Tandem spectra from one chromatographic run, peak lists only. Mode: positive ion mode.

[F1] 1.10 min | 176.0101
|m/z|I|
|:-:|:-:|
|90.9835|4|
|97.9941|58|
|98.9913|9|
|99.9939|4|
|100.0741|6|
|100.9774|3|
|101.0023|25|
|106.9998|72|
|107.1118|5|
|107.9978|4|
|109.9941|3|
|110.0087|3|
|110.9962|4|
|116.0042|26|
|117.0040|7|
|117.9998|3|
|132.9617|4|
|137.0014|100|
|137.9999|16|
|138.9966|5|
|140.0121|4|
|144.9834|3|
|146.0055|54|
|147.0033|12|
|149.9445|3|
|150.0011|3|
|158.1178|4|
|159.0125|4|

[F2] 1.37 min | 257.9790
|m/z|I|
|:-:|:-:|
|102.9087|5|
|102.9343|5|
|109.0993|5|
|110.0693|6|
|111.0802|5|
|111.1137|6|
|117.0958|5|
|131.0843|5|
|133.9159|5|
|134.9548|55|
|136.8965|6|
|136.9554|10|
|162.9443|5|
|164.9370|5|
|165.1620|5|
|177.9143|6|
|178.0471|6|
|178.9454|100|
|179.9626|24|
|180.9417|9|
|182.9455|6|
|196.9165|5|
|196.9579|19|
|197.9783|6|
|213.9677|5|
|230.9622|6|
|237.9560|5|
|256.2655|6|

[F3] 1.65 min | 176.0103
|m/z|I|
|:-:|:-:|
|62.9181|7|
|97.9933|94|
|98.9935|8|
|99.9920|19|
|100.0744|7|
|101.0020|24|
|106.8999|7|
|106.9989|100|
|107.9989|21|
|116.0067|42|
|117.0036|8|
|125.0088|8|
|130.1211|8|
|131.9997|7|
|134.9405|8|
|136.9128|9|
|137.0011|78|
|137.9992|26|
|139.0001|9|
|146.0052|80|
|147.0036|7|
|157.9754|8|
|158.0036|7|
|158.0229|11|
|158.9625|9|
|163.0638|8|
|164.0309|9|
|168.9641|7|

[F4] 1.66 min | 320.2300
|m/z|I|
|:-:|:-:|
|162.9736|100|
|163.9781|20|
|164.9739|12|
|166.9677|7|
|179.9724|7|
|180.9827|24|
|193.1382|5|
|211.9145|6|
|240.9094|8|
|240.9883|71|
|241.9924|4|
|242.9831|10|
|244.9730|7|
|249.1462|6|
|277.1172|6|
|304.9437|8|
|306.0778|6|

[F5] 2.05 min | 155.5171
|m/z|I|
|:-:|:-:|
|92.0082|9|
|96.0766|5|
|97.9941|100|
|100.0079|7|
|105.9788|6|
|106.9599|7|
|106.9990|96|
|107.9967|12|
|112.0851|6|
|113.0290|7|
|113.9631|17|
|116.0039|22|
|116.1394|6|
|116.9784|3|
|117.0054|6|
|117.9329|5|
|124.0336|7|
|134.9812|6|
|137.0015|47|
|137.9967|6|
|138.0329|6|
|140.0535|5|
|140.9453|6|
|142.9561|6|
|143.9788|10|
|146.0068|48|

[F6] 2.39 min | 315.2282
|m/z|I|
|:-:|:-:|
|125.0976|8|
|140.9406|8|
|151.0390|9|
|158.9600|11|
|159.9704|11|
|160.9915|10|
|162.9732|22|
|176.9785|10|
|179.9590|8|
|180.9875|13|
|216.9534|9|
|235.1461|10|
|236.0870|9|
|236.9992|8|
|237.1446|13|
|238.9611|8|
|239.0042|8|
|240.9862|45|
|250.9370|11|
|251.1766|9|
|257.9177|8|
|259.0088|10|
|280.1137|8|
|296.0429|10|
|300.0906|8|
|313.0566|10|
|313.2116|22|
|315.2261|100|

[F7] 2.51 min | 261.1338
|m/z|I|
|:-:|:-:|
|51.9197|8|
|107.9664|16|
|108.0554|9|
|147.9801|9|
|148.8967|7|
|148.9769|7|
|150.0208|10|
|161.9399|8|
|162.9693|18|
|164.9653|8|
|166.9652|8|
|171.0766|9|
|175.0748|7|
|178.9513|10|
|180.9495|15|
|181.0769|7|
|184.9588|9|
|186.0844|10|
|193.0829|10|
|199.0971|18|
|201.9238|7|
|209.0992|7|
|219.9422|8|
|229.9473|11|
|244.9701|18|
|259.1144|8|
|259.1669|7|
|261.1322|100|

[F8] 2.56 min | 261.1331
|m/z|I|
|:-:|:-:|
|131.0890|5|
|134.9452|7|
|138.9652|5|
|146.0568|5|
|162.9701|5|
|163.9189|6|
|166.9652|6|
|178.9540|7|
|180.9429|5|
|181.9413|5|
|184.0281|10|
|184.8917|6|
|185.1217|6|
|186.0917|12|
|191.0171|5|
|198.0482|9|
|201.0790|6|
|201.1665|5|
|203.9623|5|
|207.1725|5|
|214.0668|5|
|219.1056|8|
|220.9941|5|
|222.0072|5|
|240.1317|7|
|241.0763|5|
|250.1117|6|
|261.1314|100|

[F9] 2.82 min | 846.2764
|m/z|I|
|:-:|:-:|
|147.0396|10|
|203.0563|9|
|217.0763|12|
|275.0171|13|
|280.1567|10|
|310.1298|9|
|329.1573|11|
|342.2368|11|
|366.1339|11|
|439.1829|9|
|441.1035|11|
|459.2180|10|
|485.1423|10|
|536.1959|12|
|573.2740|10|
|590.2720|9|
|634.1464|10|
|655.1672|9|
|699.1786|10|
|712.1779|10|
|755.2446|19|
|771.5640|11|
|771.6801|9|
|782.2690|66|
|783.2803|22|
|784.2753|18|
|786.2667|13|
|846.2679|100|

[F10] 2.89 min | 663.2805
|m/z|I|
|:-:|:-:|
|124.1120|3|
|183.1505|3|
|237.1934|2|
|265.1886|2|
|325.0798|3|
|336.0997|2|
|337.0410|2|
|354.0769|2|
|390.1152|2|
|406.0921|4|
|407.1304|6|
|408.1159|11|
|410.1068|2|
|434.1009|2|
|486.1646|2|
|505.1705|2|
|521.1979|3|
|539.2355|2|
|565.2212|2|
|617.2358|2|
|618.2417|2|
|621.2194|2|
|633.2653|2|
|635.2861|3|
|646.2422|8|
|648.2482|4|
|661.2581|23|
|663.2746|100|

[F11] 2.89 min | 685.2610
|m/z|I|
|:-:|:-:|
|175.0378|5|
|180.0658|5|
|270.1411|6|
|271.1200|5|
|335.1460|5|
|363.2153|6|
|367.1823|5|
|405.1859|5|
|430.0848|5|
|442.2081|7|
|500.1750|5|
|503.1260|5|
|524.7048|6|
|561.3006|5|
|563.2733|5|
|603.2256|6|
|608.5984|5|
|623.6855|6|
|655.2461|16|
|656.2318|6|
|657.2623|16|
|658.2125|5|
|658.2598|16|
|662.1706|5|
|668.2430|7|
|673.5837|6|
|683.2366|35|
|685.2560|100|

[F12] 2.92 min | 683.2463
|m/z|I|
|:-:|:-:|
|97.0858|11|
|176.1322|11|
|215.1308|10|
|222.9926|11|
|257.1000|12|
|260.1502|11|
|270.1312|9|
|284.1049|12|
|296.0154|10|
|297.0812|11|
|329.0167|9|
|356.2696|9|
|365.1980|9|
|365.2968|12|
|447.1225|9|
|465.4190|10|
|512.1885|9|
|532.6580|10|
|558.1975|9|
|559.7644|10|
|653.2434|9|
|655.2446|31|
|656.2488|18|
|657.2524|26|
|663.2277|13|
|671.6790|12|
|680.2665|10|
|683.2411|100|

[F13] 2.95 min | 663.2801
|m/z|I|
|:-:|:-:|
|183.1485|5|
|197.0366|3|
|211.1512|2|
|237.0786|2|
|237.1954|4|
|303.0141|2|
|337.0435|3|
|353.0826|2|
|390.1064|2|
|406.1018|2|
|407.1309|8|
|408.1155|7|
|409.1198|5|
|436.1102|2|
|521.2817|2|
|538.2314|5|
|618.2538|2|
|619.2512|2|
|635.2769|5|
|636.2839|4|
|638.2980|2|
|645.2590|2|
|646.2512|15|
|647.2535|4|
|648.2556|5|
|661.2552|7|
|661.4305|2|
|663.2748|100|

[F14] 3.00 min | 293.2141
|m/z|I|
|:-:|:-:|
|109.0673|11|
|117.0678|11|
|123.0812|12|
|133.0992|21|
|143.0864|11|
|147.1205|11|
|149.0921|14|
|160.1322|21|
|161.1304|14|
|165.1417|12|
|169.0847|10|
|171.1007|17|
|172.1038|15|
|173.0659|10|
|195.1376|12|
|199.0690|11|
|199.0999|11|
|239.1756|17|
|255.8284|11|
|257.1910|21|
|263.1956|13|
|265.2122|16|
|273.1890|15|
|275.1250|11|
|275.2008|100|
|276.2020|16|
|277.2200|12|
|291.1944|24|

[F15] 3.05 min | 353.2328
|m/z|I|
|:-:|:-:|
|92.9556|1|
|119.0811|2|
|121.0657|1|
|144.0168|1|
|156.1444|1|
|172.1244|1|
|178.1213|1|
|184.0372|1|
|184.2317|1|
|197.0456|1|
|197.1394|1|
|205.0777|1|
|208.0612|1|
|253.0883|1|
|273.0974|1|
|276.0379|1|
|277.0937|2|
|281.1803|1|
|291.2420|1|
|292.2347|1|
|295.2007|1|
|295.2315|1|
|296.1693|1|
|316.1522|1|
|332.1575|1|
|351.1375|2|
|351.2130|11|
|353.2306|100|

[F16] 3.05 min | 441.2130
|m/z|I|
|:-:|:-:|
|135.0606|10|
|146.0999|9|
|149.0617|12|
|151.0706|9|
|164.0945|9|
|165.0903|12|
|194.9733|9|
|210.0669|9|
|230.0767|10|
|237.0847|9|
|240.1282|8|
|249.0874|11|
|281.0235|8|
|290.0938|8|
|294.0324|8|
|330.0895|9|
|363.1657|11|
|369.1589|10|
|370.2125|11|
|375.2113|8|
|395.1262|9|
|399.1320|9|
|406.1848|14|
|407.1882|9|
|414.1130|9|
|438.2282|11|
|439.1203|8|
|441.2098|100|

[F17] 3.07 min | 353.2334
|m/z|I|
|:-:|:-:|
|113.0924|1|
|116.9687|1|
|130.0631|1|
|135.0792|1|
|152.0655|1|
|160.1364|1|
|174.0418|1|
|225.1047|1|
|235.0668|1|
|238.1862|1|
|253.1327|2|
|258.1085|2|
|263.1279|1|
|275.1367|2|
|276.1206|1|
|276.1469|2|
|287.1657|2|
|292.2402|2|
|297.1154|1|
|307.1370|1|
|315.0787|2|
|318.1705|1|
|319.2172|1|
|320.1934|1|
|332.3208|1|
|342.1117|1|
|351.2139|14|
|353.2292|100|

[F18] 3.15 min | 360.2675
|m/z|I|
|:-:|:-:|
|135.1209|7|
|140.1077|6|
|141.0682|7|
|149.0934|7|
|155.0646|6|
|155.1018|7|
|157.1011|7|
|169.0987|6|
|180.1358|6|
|181.1223|6|
|189.0663|6|
|193.0829|6|
|204.1470|6|
|206.1530|19|
|207.0550|7|
|211.1445|6|
|218.0159|7|
|251.1261|6|
|280.0970|8|
|286.2122|6|
|301.2114|13|
|305.1418|6|
|308.2054|6|
|315.1023|11|
|342.2572|16|
|343.2467|9|
|358.1468|10|
|360.2648|100|

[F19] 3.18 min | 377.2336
|m/z|I|
|:-:|:-:|
|121.1008|48|
|144.1077|52|
|147.1144|53|
|150.0938|44|
|153.0906|45|
|169.1037|45|
|171.0998|47|
|171.1207|45|
|173.1050|44|
|179.0363|45|
|189.1291|46|
|195.1218|52|
|203.1074|59|
|206.0508|49|
|207.1178|61|
|213.0602|52|
|213.1358|49|
|219.0779|61|
|249.1366|44|
|251.1291|47|
|255.1760|48|
|257.1382|50|
|273.1522|51|
|275.1921|51|
|297.0125|52|
|300.0489|44|
|331.1608|44|
|375.2101|100|

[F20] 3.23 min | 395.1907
|m/z|I|
|:-:|:-:|
|133.0627|10|
|166.1200|8|
|177.0870|8|
|178.0814|8|
|179.0683|9|
|193.1184|10|
|245.1537|8|
|265.1172|17|
|267.1020|17|
|269.1181|14|
|274.0608|9|
|278.1384|8|
|281.2605|8|
|309.1738|8|
|315.0244|9|
|318.0803|9|
|320.1530|9|
|320.2100|8|
|331.1881|100|
|332.1917|27|
|333.1994|9|
|336.1376|8|
|349.1620|12|
|361.9873|9|
|371.1437|8|
|375.2307|10|
|393.1649|10|
|393.2224|22|

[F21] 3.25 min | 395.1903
|m/z|I|
|:-:|:-:|
|138.1031|7|
|191.0665|7|
|195.0291|8|
|195.1092|8|
|216.0368|7|
|230.1312|7|
|233.1087|7|
|240.1099|7|
|241.1102|7|
|243.1417|7|
|250.9274|7|
|257.1160|8|
|257.1926|8|
|261.1528|7|
|263.1237|12|
|267.1010|10|
|269.1154|10|
|274.9983|8|
|294.1453|8|
|316.0817|7|
|331.1870|100|
|332.1939|24|
|333.1906|11|
|339.0890|7|
|353.1324|7|
|362.2412|7|
|375.8171|7|
|393.2150|15|

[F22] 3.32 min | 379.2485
|m/z|I|
|:-:|:-:|
|114.0130|5|
|121.1009|5|
|123.0978|5|
|135.1186|4|
|137.0969|5|
|145.0555|4|
|147.0543|5|
|151.1149|5|
|159.0805|4|
|165.0215|4|
|191.1079|5|
|205.1407|4|
|207.1725|5|
|209.0847|4|
|214.0872|4|
|223.0879|5|
|227.0538|6|
|251.1136|4|
|258.1178|4|
|279.1253|5|
|280.1104|4|
|280.1508|5|
|292.0942|4|
|301.1396|7|
|303.1620|7|
|323.1982|5|
|377.2235|18|
|379.2448|100|

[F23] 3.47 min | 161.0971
|m/z|I|
|:-:|:-:|
|52.0029|7|
|62.9955|5|
|74.9016|5|
|97.9959|7|
|99.9901|7|
|102.8582|6|
|103.0581|6|
|105.0684|5|
|107.9994|12|
|108.9966|6|
|114.0618|6|
|116.0034|6|
|121.0618|8|
|121.9829|5|
|125.0129|6|
|125.9627|5|
|126.9699|7|
|128.0599|6|
|131.0473|12|
|134.1025|5|
|138.9956|6|
|141.0658|5|
|141.9536|5|
|143.0860|10|
|144.0886|6|
|145.0985|5|
|146.0716|15|
|161.0974|100|

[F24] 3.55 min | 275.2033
|m/z|I|
|:-:|:-:|
|97.9960|5|
|105.0704|6|
|107.0850|5|
|116.0065|5|
|119.0830|8|
|131.0856|5|
|133.0992|6|
|135.1149|7|
|145.0995|10|
|146.0688|5|
|147.1164|13|
|149.0953|7|
|151.0390|6|
|155.1118|5|
|159.9704|5|
|173.1471|5|
|180.9858|7|
|184.0429|5|
|185.1109|5|
|194.9915|19|
|197.0188|6|
|217.1558|5|
|239.1802|10|
|241.1906|5|
|257.1899|5|
|257.2157|6|
|273.1617|8|
|275.2002|100|

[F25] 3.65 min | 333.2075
|m/z|I|
|:-:|:-:|
|268.1215|2|
|281.1123|1|
|315.1912|1|
|316.1941|1|
|331.1885|22|
|333.2061|100|

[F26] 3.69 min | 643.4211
|m/z|I|
|:-:|:-:|
|93.8675|1|
|145.0987|1|
|251.0822|1|
|264.1786|1|
|318.8054|1|
|331.1889|15|
|332.1904|2|
|332.9566|1|
|333.2041|100|
|333.7980|1|
|334.2084|23|
|334.2975|1|
|335.2089|4|
|347.1927|1|
|359.2138|1|
|360.1650|1|
|377.6950|1|
|394.2216|1|
|405.1514|1|
|424.0099|1|
|448.1422|1|
|464.1967|1|
|479.2651|1|
|547.3239|1|
|585.3273|1|
|591.9087|1|

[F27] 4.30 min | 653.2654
|m/z|I|
|:-:|:-:|
|183.1180|9|
|226.9519|19|
|229.1210|10|
|232.1010|9|
|289.9891|10|
|326.9984|9|
|333.2034|11|
|343.0735|13|
|345.1447|13|
|349.2022|16|
|371.1649|10|
|401.2930|23|
|409.1469|9|
|420.8967|9|
|507.2048|16|
|518.2222|11|
|520.2196|10|
|523.1913|14|
|524.2067|14|
|552.2307|12|
|557.3189|10|
|588.3933|10|
|595.6377|13|
|595.6717|11|
|615.0033|9|
|640.4175|9|
|642.3177|13|
|653.2607|100|

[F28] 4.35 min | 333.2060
|m/z|I|
|:-:|:-:|
|121.0635|2|
|146.9865|2|
|179.9673|2|
|182.9642|2|
|212.9963|3|
|217.1232|3|
|229.7779|2|
|231.1768|2|
|233.1571|2|
|235.1379|4|
|240.9863|2|
|250.0043|2|
|253.1991|2|
|255.0614|2|
|257.9818|4|
|258.2834|4|
|263.1149|3|
|264.1975|3|
|274.1859|3|
|287.1352|2|
|301.2912|2|
|309.1912|2|
|314.8688|2|
|315.1700|2|
|317.2146|2|
|331.0792|3|
|331.1891|62|
|333.2042|100|

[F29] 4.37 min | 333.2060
|m/z|I|
|:-:|:-:|
|109.0611|3|
|118.9597|3|
|121.0659|3|
|147.1122|2|
|152.9578|4|
|172.1168|2|
|179.9591|2|
|193.9190|3|
|207.0350|3|
|216.9300|3|
|227.0320|2|
|236.0625|3|
|244.9856|3|
|245.9117|2|
|254.9156|2|
|254.9601|3|
|257.9273|3|
|257.9796|4|
|258.0872|3|
|273.0505|3|
|295.1396|4|
|303.7806|3|
|313.2750|5|
|314.1634|3|
|331.1321|3|
|331.1874|55|
|331.2553|3|
|333.2032|100|

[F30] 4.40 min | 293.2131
|m/z|I|
|:-:|:-:|
|104.8805|5|
|107.0872|6|
|117.0700|6|
|119.0422|7|
|121.0615|5|
|125.0932|9|
|131.0935|5|
|145.0986|8|
|146.9577|5|
|158.1187|10|
|160.1336|18|
|163.1172|5|
|177.1242|6|
|178.0525|6|
|208.9466|6|
|214.0086|8|
|223.0701|5|
|227.1070|5|
|228.1790|6|
|231.1378|5|
|249.1474|7|
|273.1926|7|
|273.2165|6|
|275.2002|9|
|276.9881|5|
|277.2140|8|
|291.1942|32|
|293.2096|100|

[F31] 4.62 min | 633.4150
|m/z|I|
|:-:|:-:|
|93.0689|6|
|139.8792|6|
|191.0059|6|
|216.0777|9|
|297.2630|7|
|317.1950|6|
|320.1592|6|
|321.1797|15|
|322.1914|8|
|337.1382|6|
|337.1729|7|
|337.2113|7|
|337.2419|11|
|339.1898|100|
|340.2005|15|
|340.3617|6|
|341.1953|6|
|353.2520|7|
|364.0236|8|
|385.1964|6|
|490.8051|6|
|577.3819|6|
|597.1099|6|
|612.3601|6|
|615.4075|6|
|617.3027|7|
|627.6580|6|
|631.3732|7|

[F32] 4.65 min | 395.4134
|m/z|I|
|:-:|:-:|
|167.1449|4|
|187.0790|4|
|187.1471|3|
|192.0524|3|
|195.1484|4|
|220.1809|4|
|221.0352|4|
|227.0497|4|
|273.1126|3|
|281.1469|3|
|291.1930|4|
|294.1518|3|
|299.1957|5|
|300.2003|3|
|315.1690|4|
|316.6866|5|
|317.2089|100|
|318.2095|18|
|319.2144|3|
|330.1184|3|
|339.1948|3|
|347.1844|6|
|351.1979|4|
|352.1490|3|
|377.1942|3|
|382.2487|3|
|393.1505|3|
|393.2108|6|

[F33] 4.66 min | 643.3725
|m/z|I|
|:-:|:-:|
|150.9850|10|
|173.0028|11|
|196.9654|11|
|203.0477|10|
|251.0627|14|
|256.0987|10|
|275.0836|10|
|283.1226|10|
|293.0878|10|
|301.0942|10|
|315.1581|12|
|317.2094|14|
|329.1329|23|
|330.1172|12|
|331.1337|100|
|332.1367|47|
|349.1443|32|
|350.1503|16|
|351.1478|19|
|364.1562|11|
|400.8793|10|
|422.1218|10|
|509.2734|10|
|528.2388|10|
|533.0986|9|
|607.3394|11|
|625.2714|9|
|640.3582|14|

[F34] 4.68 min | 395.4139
|m/z|I|
|:-:|:-:|
|140.1429|5|
|161.1352|3|
|183.0396|3|
|213.0020|4|
|224.0994|4|
|225.1434|3|
|259.0533|3|
|266.1128|3|
|287.0888|3|
|296.0459|4|
|299.1963|6|
|315.1684|3|
|316.1704|5|
|317.0374|3|
|317.1437|3|
|317.2087|100|
|318.2097|17|
|319.2269|8|
|320.2312|3|
|334.1445|4|
|339.1545|3|
|339.1912|6|
|350.1575|3|
|352.1677|3|
|356.1153|3|
|377.1683|3|
|393.2216|3|
|395.4094|12|

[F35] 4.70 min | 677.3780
|m/z|I|
|:-:|:-:|
|173.0816|4|
|233.1178|4|
|248.0730|4|
|317.2100|7|
|346.2473|4|
|349.6739|5|
|351.1418|4|
|352.6576|4|
|382.1402|4|
|383.2195|8|
|384.2128|9|
|385.2435|7|
|399.3392|4|
|420.3863|4|
|473.1365|4|
|503.2913|4|
|509.2660|4|
|515.3184|14|
|516.3183|6|
|516.7933|4|
|543.7346|5|
|572.8315|4|
|587.6498|4|
|617.8641|4|
|669.3498|6|
|674.3700|5|
|674.8852|5|
|677.3713|100|

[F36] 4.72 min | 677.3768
|m/z|I|
|:-:|:-:|
|148.1131|4|
|170.1146|3|
|201.1155|3|
|301.1635|3|
|314.0926|3|
|316.1311|4|
|317.1687|3|
|335.1459|3|
|347.1046|4|
|386.2986|3|
|478.7416|4|
|515.3195|20|
|528.1248|3|
|529.0766|3|
|536.9706|4|
|555.1592|3|
|564.3175|4|
|567.1104|3|
|568.5569|4|
|573.1075|4|
|584.2675|3|
|586.7043|3|
|599.8510|5|
|606.4202|3|
|616.2669|4|
|620.9645|3|
|659.4020|3|
|677.3730|100|

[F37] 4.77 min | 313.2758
|m/z|I|
|:-:|:-:|
|111.0802|2|
|123.1154|2|
|125.0981|3|
|171.1049|6|
|175.1115|3|
|177.1260|4|
|181.1169|3|
|187.1124|2|
|193.1272|4|
|194.1255|4|
|202.1330|3|
|204.8101|3|
|211.1318|7|
|227.1369|3|
|229.1902|4|
|257.1913|5|
|258.9927|3|
|265.1206|2|
|270.0790|3|
|275.2025|8|
|276.2065|2|
|293.2107|100|
|294.2130|39|
|294.9276|2|
|295.2184|4|
|299.1911|3|
|311.1615|6|
|311.2246|4|

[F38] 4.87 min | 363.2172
|m/z|I|
|:-:|:-:|
|132.9526|3|
|145.1225|3|
|214.9178|3|
|233.9815|3|
|245.1911|3|
|247.2335|3|
|252.0446|3|
|262.8730|3|
|280.2535|3|
|282.1558|3|
|283.0878|3|
|285.1357|4|
|286.3131|3|
|287.1897|3|
|289.1862|3|
|304.9435|3|
|307.0603|3|
|315.2091|3|
|317.0979|3|
|320.1211|3|
|322.2076|3|
|341.1360|3|
|346.2027|3|
|348.2461|3|
|361.1496|3|
|361.2335|18|
|361.2872|3|
|363.2143|100|

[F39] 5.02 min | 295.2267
|m/z|I|
|:-:|:-:|
|45.9373|8|
|95.8756|7|
|117.0720|8|
|135.1170|7|
|149.0931|7|
|158.9659|8|
|160.1356|32|
|171.1076|8|
|179.1481|7|
|179.9642|15|
|181.0632|7|
|189.9099|8|
|219.1014|7|
|229.8956|7|
|231.0014|10|
|231.8976|8|
|238.2211|8|
|247.1989|7|
|252.1361|8|
|257.2455|11|
|258.0868|7|
|262.1376|9|
|275.1982|14|
|277.9259|7|
|293.1355|11|
|293.1764|8|
|293.2426|18|
|295.2235|100|

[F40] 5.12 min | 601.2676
|m/z|I|
|:-:|:-:|
|185.0973|5|
|265.1885|5|
|267.9995|4|
|338.8287|5|
|338.8837|5|
|343.2318|4|
|345.2406|4|
|373.1429|4|
|373.8981|4|
|379.2975|6|
|431.7035|6|
|435.0595|4|
|447.8846|4|
|480.2278|4|
|498.9739|4|
|507.5686|5|
|511.2206|4|
|519.4116|6|
|520.3419|4|
|523.0685|4|
|523.1450|4|
|523.5064|4|
|536.0441|4|
|549.1545|5|
|598.2534|5|
|598.3459|4|
|599.2664|5|
|601.2602|100|

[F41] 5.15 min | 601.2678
|m/z|I|
|:-:|:-:|
|135.0075|5|
|156.9464|5|
|173.0843|5|
|270.9873|11|
|284.0277|5|
|288.3035|5|
|339.1951|6|
|364.1527|6|
|375.2260|4|
|376.8633|5|
|444.8192|4|
|457.5308|4|
|461.9561|5|
|470.0244|6|
|481.2751|5|
|483.0319|4|
|493.6974|4|
|513.5000|5|
|528.2255|5|
|530.9506|4|
|544.1336|5|
|547.6397|6|
|570.0052|6|
|598.2438|6|
|599.2380|7|
|599.2798|5|
|599.3243|7|
|601.2629|100|

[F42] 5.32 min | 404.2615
|m/z|I|
|:-:|:-:|
|130.8861|7|
|137.0945|10|
|158.1029|7|
|219.1752|8|
|221.1538|7|
|232.9263|8|
|257.1893|9|
|287.2332|9|
|291.1918|8|
|304.2593|7|
|311.1325|10|
|312.6657|8|
|313.2643|8|
|315.1375|9|
|319.1603|8|
|323.2409|8|
|340.2640|10|
|350.2956|8|
|351.1454|8|
|360.2935|13|
|363.1508|8|
|365.1447|9|
|378.6582|7|
|385.1641|25|
|386.1657|15|
|388.2785|22|
|389.2655|15|
|404.2596|100|

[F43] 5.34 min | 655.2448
|m/z|I|
|:-:|:-:|
|263.1314|5|
|280.9404|5|
|333.1514|5|
|362.9235|6|
|455.2267|5|
|481.2321|5|
|489.1842|5|
|492.1998|6|
|509.2293|6|
|523.2084|10|
|524.2310|10|
|525.2095|6|
|526.2105|9|
|539.2254|14|
|541.2391|12|
|551.2030|10|
|552.2301|7|
|553.2053|9|
|561.0934|6|
|568.2278|25|
|569.2387|11|
|577.1459|6|
|606.6804|6|
|612.2543|5|
|643.2410|5|
|652.8623|6|
|653.2608|9|
|655.2406|100|

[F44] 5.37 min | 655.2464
|m/z|I|
|:-:|:-:|
|264.0716|3|
|288.9156|4|
|464.1833|3|
|478.2238|5|
|479.1905|3|
|480.2192|3|
|496.2657|3|
|498.3340|4|
|507.7660|4|
|509.2210|5|
|522.1777|3|
|523.1993|6|
|539.2303|7|
|540.2319|6|
|541.2341|5|
|546.1738|4|
|552.2271|5|
|554.2101|7|
|556.1400|3|
|565.9074|3|
|568.0779|3|
|568.2344|12|
|569.2340|4|
|607.8671|4|
|610.3476|3|
|652.3689|4|
|653.4148|4|
|655.2394|100|

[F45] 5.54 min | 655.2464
|m/z|I|
|:-:|:-:|
|146.0205|9|
|219.0896|9|
|341.2103|9|
|343.2279|10|
|350.1948|10|
|367.1175|9|
|372.1987|9|
|376.8785|9|
|394.9917|9|
|451.2094|10|
|477.2141|8|
|497.3078|10|
|509.1767|14|
|511.2305|9|
|519.1844|9|
|524.9141|10|
|531.2026|11|
|540.2682|8|
|553.2801|9|
|554.2188|10|
|555.2061|13|
|561.2037|11|
|566.2526|9|
|582.2050|13|
|591.2733|11|
|653.2559|43|
|653.3157|13|
|655.2406|100|

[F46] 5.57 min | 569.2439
|m/z|I|
|:-:|:-:|
|90.9744|5|
|228.1275|5|
|243.1197|5|
|282.0920|5|
|304.2555|5|
|324.0713|5|
|366.1300|6|
|410.7339|6|
|417.9043|5|
|421.2390|5|
|440.0799|5|
|442.9948|5|
|451.7929|5|
|475.1684|5|
|489.4608|6|
|497.2188|7|
|521.2451|5|
|525.2019|10|
|540.2396|6|
|541.7448|5|
|545.4849|5|
|552.2390|5|
|554.2223|19|
|555.2018|5|
|555.3698|5|
|556.2015|9|
|567.3517|7|
|569.2393|100|

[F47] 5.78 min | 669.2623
|m/z|I|
|:-:|:-:|
|492.2142|1|
|497.2144|1|
|507.2261|1|
|508.1672|1|
|509.2172|2|
|511.2260|1|
|519.1921|1|
|523.1954|5|
|524.1987|3|
|524.2345|2|
|525.2075|3|
|533.2207|1|
|538.1428|1|
|539.2294|2|
|540.2357|2|
|541.2357|1|
|551.2272|4|
|552.2346|2|
|553.2049|5|
|554.2092|3|
|568.2287|9|
|569.2305|4|
|570.2354|2|
|595.2089|1|
|596.2157|1|
|625.2682|2|
|626.2764|1|
|669.2560|100|

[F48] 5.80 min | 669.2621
|m/z|I|
|:-:|:-:|
|495.2382|1|
|497.2167|1|
|506.2207|1|
|509.2100|1|
|510.2145|1|
|511.2314|1|
|519.2002|1|
|523.1997|4|
|524.2249|1|
|524.2387|1|
|525.2149|2|
|533.2192|1|
|536.2040|1|
|539.2271|3|
|540.2319|4|
|541.2351|1|
|550.2203|1|
|551.2239|4|
|552.2257|1|
|553.2044|7|
|554.2090|1|
|555.2177|1|
|568.2310|8|
|569.2332|4|
|570.2338|1|
|595.2155|1|
|625.2650|1|
|669.2563|100|

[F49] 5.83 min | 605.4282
|m/z|I|
|:-:|:-:|
|152.0826|4|
|157.0360|4|
|203.1073|4|
|305.1797|5|
|355.1695|4|
|371.1704|4|
|382.1748|4|
|403.1220|4|
|441.2080|5|
|450.7698|5|
|459.0132|5|
|486.2256|5|
|500.9182|5|
|510.2036|4|
|519.6788|4|
|521.0226|4|
|522.1135|4|
|536.5230|4|
|539.8474|4|
|544.2957|4|
|565.2490|5|
|585.3212|4|
|593.7391|5|
|602.3370|5|
|602.4515|4|
|603.3492|5|
|603.4047|4|
|605.4232|100|

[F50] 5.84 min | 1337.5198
|m/z|I|
|:-:|:-:|
|503.1880|7|
|515.3141|5|
|525.8081|8|
|554.2308|6|
|625.2833|9|
|654.3879|6|
|669.2518|100|
|670.2558|54|
|670.8278|7|
|671.2607|10|
|672.2412|4|
|928.4290|6|
|1002.0028|6|
|1029.3398|6|
|1132.4730|6|
|1225.5944|6|
|1274.9022|6|
|1279.3689|8|
|1298.3606|6|
|1337.5173|10|

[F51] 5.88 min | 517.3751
|m/z|I|
|:-:|:-:|
|105.0721|3|
|134.0955|2|
|159.0025|3|
|190.1211|3|
|257.0551|3|
|263.1956|3|
|282.7409|4|
|293.1457|3|
|296.0973|3|
|360.8444|3|
|365.1520|3|
|380.1077|3|
|384.1499|3|
|393.1466|3|
|421.1002|3|
|423.2184|3|
|441.2945|3|
|442.4977|3|
|443.2211|3|
|444.7182|3|
|452.2373|3|
|467.9983|3|
|473.2225|3|
|482.9047|3|
|515.3257|10|
|515.4905|3|
|515.8018|4|
|517.3709|100|

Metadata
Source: Cyanobacteria
Instrument: maXis
Preparation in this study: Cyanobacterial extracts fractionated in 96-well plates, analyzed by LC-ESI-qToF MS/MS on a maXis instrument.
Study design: A library of chromatographic fractions from cyanobacteria collections was profiled by LC-MS/MS for molecular networking and natural product discovery. Runs are plate-well fractions plus DMSO and solvent blanks; no treatment comparison is designed.
Method: LC-ESI-qToF MS/MS, maXis
Data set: Cyanobacteria
